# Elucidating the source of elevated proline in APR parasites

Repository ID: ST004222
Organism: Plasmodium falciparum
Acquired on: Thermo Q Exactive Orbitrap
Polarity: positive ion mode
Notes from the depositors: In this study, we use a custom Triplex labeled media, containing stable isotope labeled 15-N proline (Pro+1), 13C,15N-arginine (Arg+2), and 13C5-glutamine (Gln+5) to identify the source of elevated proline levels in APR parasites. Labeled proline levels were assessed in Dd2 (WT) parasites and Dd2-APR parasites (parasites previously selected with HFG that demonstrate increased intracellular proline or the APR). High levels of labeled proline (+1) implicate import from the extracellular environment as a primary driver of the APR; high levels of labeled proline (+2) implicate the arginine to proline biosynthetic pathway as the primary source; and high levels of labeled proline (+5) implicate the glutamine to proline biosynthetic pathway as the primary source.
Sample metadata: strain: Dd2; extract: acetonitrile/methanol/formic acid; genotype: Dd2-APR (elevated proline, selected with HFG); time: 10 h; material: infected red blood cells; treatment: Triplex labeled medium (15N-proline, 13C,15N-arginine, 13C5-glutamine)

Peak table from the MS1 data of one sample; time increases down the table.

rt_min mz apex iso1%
14.05 720.956 2.2e5 -
14.05 658.527 3.8e5 -
14.06 658.699 3.8e5 -
14.06 716.946 2.2e5 70
14.06 739.967 1.8e5 -
14.07 718.524 2.9e5 -
14.07 720.236 2.1e5 -
14.07 718.383 1.6e5 -
14.07 717.430 1.6e5 -
14.07 720.811 1.6e5 -
14.07 720.670 3.0e5 -
14.07 687.778 1.8e5 -
14.07 756.448 3.9e5 -
14.07 755.051 2.1e5 -
14.07 722.288 1.9e5 -
14.07 658.916 1.7e5 -
14.08 718.669 2.9e5 -
14.08 718.574 2.2e5 -
14.08 753.703 1.9e5 -
14.08 719.106 1.8e5 -
14.08 687.733 2.4e5 -
14.09 754.602 2.1e5 -
14.09 687.685 2.0e5 -
14.09 721.622 3.6e5 -
14.09 755.201 2.5e5 54
14.09 740.191 1.7e5 -
14.10 757.604 5.4e5 -
14.10 756.951 3.3e5 -
14.10 757.703 2.6e5 -
14.10 719.766 2.1e5 -
14.10 756.246 1.8e5 -
14.10 717.671 1.6e5 -
14.10 719.193 2.4e5 -
14.10 720.954 2.4e5 54
14.10 758.452 1.7e5 -
14.11 756.352 3.6e5 -
14.11 658.482 2.9e5 -
14.11 721.671 2.3e5 -
14.11 719.289 1.6e5 84
14.11 719.664 1.5e5 -
